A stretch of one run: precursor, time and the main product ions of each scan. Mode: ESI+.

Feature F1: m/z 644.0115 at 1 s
518.0062 5
602.0223 34
644.0114 100

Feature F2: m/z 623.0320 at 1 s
289.9284 5
331.9423 10
351.9494 5
353.9456 4
393.9633 15
413.9704 9
415.9654 10
455.9827 14
457.9784 4
475.9897 15
477.9853 29
540.0037 75
541.0056 8
558.0137 27
623.0314 100

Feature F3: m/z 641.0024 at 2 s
602.0214 100

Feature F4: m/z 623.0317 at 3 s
287.9330 3
289.9298 5
331.9428 8
351.9512 7
353.9464 4
373.9570 4
393.9624 16
413.9691 11
415.9656 10
455.9825 15
457.9788 5
475.9901 16
477.9846 29
540.0038 79
541.0065 8
558.0147 25
623.0323 100

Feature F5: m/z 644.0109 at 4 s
582.0141 6
602.0198 26
603.0285 6
617.9597 4
644.0121 100

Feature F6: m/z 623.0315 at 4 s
289.9297 5
331.9426 9
333.9407 4
351.9502 7
393.9641 17
413.9712 11
415.9662 10
455.9829 15
457.9788 4
475.9897 17
477.9850 30
540.0035 78
541.0064 9
558.0144 26
623.0320 100

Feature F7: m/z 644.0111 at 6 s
517.9993 5
582.0164 9
602.0239 42
644.0094 100

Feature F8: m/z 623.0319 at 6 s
289.9282 5
331.9433 9
351.9497 6
353.9460 4
393.9622 18
395.9579 4
413.9698 11
415.9648 12
455.9825 15
457.9781 4
475.9880 17
477.9846 30
540.0038 84
541.0045 9
558.0143 25
623.0314 100

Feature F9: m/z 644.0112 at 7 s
582.0174 8
602.0221 42
603.0238 5
637.9773 6
644.0111 100

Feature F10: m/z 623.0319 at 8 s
289.9290 4
331.9430 8
351.9498 6
353.9460 4
393.9639 15
413.9693 11
415.9653 11
455.9826 17
457.9787 5
475.9893 17
477.9846 33
478.9846 4
540.0037 80
541.0060 11
558.0145 28
623.0317 100

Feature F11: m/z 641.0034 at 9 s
602.0223 100
603.0231 23
622.0299 12
640.9981 15

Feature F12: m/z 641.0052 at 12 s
602.0209 100
603.0206 25

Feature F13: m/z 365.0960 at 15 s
118.9914 2
138.9454 2
138.9950 2
142.9920 2
157.0083 4
161.0045 2
175.0319 11
179.0415 3
184.0356 2
187.0342 2
193.0369 5
194.0497 3
203.0312 40
205.0398 3
211.0484 4
213.0014 2
214.9690 2
223.0473 4
229.0152 2
232.9823 3
235.0502 4
249.0672 3
265.0621 10
266.0660 2
327.1003 6
328.1051 2
329.1014 2
365.0959 100

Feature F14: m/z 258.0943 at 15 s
71.0348 3
86.0607 28
98.9510 15
100.9753 3
104.0742 61
105.0779 3
124.0094 29
124.9701 100
125.0129 3
125.9747 4
138.9968 4
157.0091 5
166.0375 10
175.0218 5
184.0503 64
193.0342 4
211.0480 3
235.0487 13
236.0497 3
258.0938 6

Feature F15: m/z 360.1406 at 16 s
68.9946 8
72.9907 3
80.9970 6
84.9925 100
85.9948 3
91.0044 6
96.9946 38
97.9978 3
99.0106 10
100.9899 4
103.0047 4
108.9964 24
115.0081 12
127.0093 69
128.0127 4
130.0210 4
145.0224 85
146.0255 6
162.0103 3
163.0352 20
172.0254 4
175.0232 4
179.0406 3
187.0303 8
205.0480 5
221.0150 3
235.0478 3
239.0282 5

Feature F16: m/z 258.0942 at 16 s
86.0608 25
98.9503 16
104.0743 68
105.0771 3
124.0096 59
124.9702 100
125.0128 5
125.9732 2
130.0201 2
138.9965 3
142.9844 2
157.0086 3
166.0379 10
175.0208 3
184.0507 65
185.0547 3
193.0339 2
211.0451 3
235.0502 5
258.0938 5

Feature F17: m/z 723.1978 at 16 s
86.0240 5
87.0087 5
104.0373 13
127.0099 2
145.0222 4
163.0350 5
245.0334 3
263.0453 3
272.0496 2
273.0643 2
279.0257 3
281.0602 3
284.9789 3
288.9808 2
354.0984 5
355.1030 2
362.0873 15
363.0789 2
365.0960 11
378.0858 2
379.0597 3
381.0708 100
382.0738 15
383.0711 7
405.0383 3
425.1079 3
622.0297 30
623.0271 3

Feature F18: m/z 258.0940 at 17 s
71.0338 3
84.0076 3
86.0608 24
96.9959 4
98.9505 14
104.0743 58
105.0756 2
118.9889 3
124.0095 82
124.9702 100
125.0126 6
130.0201 4
142.9756 3
146.9819 2
149.0403 2
155.0536 3
157.0090 4
158.0119 2
166.0364 9
175.0212 3
181.0022 2
182.0287 2
184.0504 51
211.0476 3
228.0802 3
235.0496 3
236.0534 3
258.0972 3

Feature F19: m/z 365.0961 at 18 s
111.0120 2
130.0205 3
143.0059 1
145.0233 2
147.0001 2
152.0037 1
154.0150 1
160.0691 1
162.0175 1
168.0163 1
175.0344 13
179.0355 2
182.0129 1
185.0209 2
186.0240 2
187.0307 1
188.9648 1
191.0005 4
192.2197 2
203.0314 40
204.0357 3
205.0464 4
209.0104 2
212.0319 2
215.0291 3
221.0443 2
238.9861 1
365.0954 100

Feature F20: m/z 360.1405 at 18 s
84.9922 100
87.0094 6
91.0044 5
96.9950 37
99.0096 8
108.9960 15
115.0097 8
123.0016 6
127.0098 48
128.0135 6
130.0191 5
136.0370 7
141.9946 7
145.0230 44
157.0143 5
163.0328 11
169.0170 6
181.9863 8
187.0301 6
191.0002 7
192.0258 5
197.0193 6
197.9756 5
198.0781 6
201.0284 6
209.0133 10
221.0201 5
224.9837 5

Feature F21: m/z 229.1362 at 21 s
70.0268 17
84.0445 2
96.0463 8
114.0238 11
114.0603 7
116.0391 3
123.0144 2
124.0460 6
135.0154 2
142.0590 100
143.0618 4
165.0782 3
170.0580 5
229.1365 88

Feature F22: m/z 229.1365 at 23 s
70.0262 15
83.0115 2
84.0449 6
96.0467 6
98.0259 3
114.0234 9
114.0606 4
116.0398 5
121.0345 2
124.0451 7
142.0591 100
143.0617 6
170.0576 4
229.1367 94

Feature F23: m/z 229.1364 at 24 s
70.0267 20
84.0459 2
96.0473 7
98.0264 3
114.0242 9
114.0608 7
116.0389 4
124.0458 2
142.0586 100
143.0610 5
170.0594 3
229.1366 95

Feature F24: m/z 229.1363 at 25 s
70.0257 22
96.0459 7
98.0253 3
114.0228 15
114.0618 2
116.0408 4
124.0452 5
126.0617 3
142.0588 100
143.0627 8
144.0622 2
170.0571 5
229.1361 90

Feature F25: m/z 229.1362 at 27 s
70.0261 16
91.0189 4
93.0366 2
96.0472 10
108.9945 3
114.0250 18
124.0461 8
126.0629 5
138.0642 4
142.0587 100
143.0628 7
151.0561 2
153.0275 2
168.0135 2
170.0597 3
229.1365 83

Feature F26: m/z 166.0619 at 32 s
77.0015 4
79.0175 7
91.0190 11
93.0350 8
95.0143 2
103.0214 91
104.0244 9
105.0133 2
118.0344 2
119.0430 2
120.0506 100
121.0539 8

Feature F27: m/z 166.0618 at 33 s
77.0011 5
79.0172 3
91.0196 9
93.0351 7
95.0143 3
103.0212 86
104.0248 9
105.0122 3
118.0341 2
119.0432 3
120.0503 100
121.0536 10

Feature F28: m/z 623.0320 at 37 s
125.9624 4
269.9210 4
289.9299 6
290.9143 4
291.9241 4
331.9429 11
351.9506 6
353.9464 4
373.9546 4
393.9626 21
395.9606 4
413.9700 13
415.9654 14
455.9820 17
457.9778 6
475.9890 19
477.9854 36
478.9842 4
540.0040 89
541.0057 10
558.0161 30
623.0316 100

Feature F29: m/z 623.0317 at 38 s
269.9211 4
287.9337 4
289.9295 5
290.9140 4
291.9248 3
311.9351 4
329.9470 4
331.9428 12
333.9390 3
351.9513 8
353.9456 4
373.9554 4
393.9628 22
395.9596 4
413.9687 13
415.9651 12
455.9816 18
457.9787 6
475.9883 19
477.9855 36
478.9850 4
540.0036 89
541.0056 9
558.0142 29
623.0311 100

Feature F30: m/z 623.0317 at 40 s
269.9217 4
287.9342 4
289.9294 6
290.9127 4
291.9251 5
331.9427 13
333.9388 4
351.9494 9
353.9461 4
373.9579 4
393.9632 24
395.9582 5
413.9687 13
415.9652 12
455.9819 20
457.9796 6
475.9900 21
477.9848 36
540.0037 97
541.0063 10
558.0149 29
559.0211 4
623.0320 100

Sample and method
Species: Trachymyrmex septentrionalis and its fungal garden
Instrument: impact HD
Extract: dichloromethane:methanol 2:1
Latitude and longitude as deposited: 35.86 N, 78.76 W
Material: fungus garden
Study: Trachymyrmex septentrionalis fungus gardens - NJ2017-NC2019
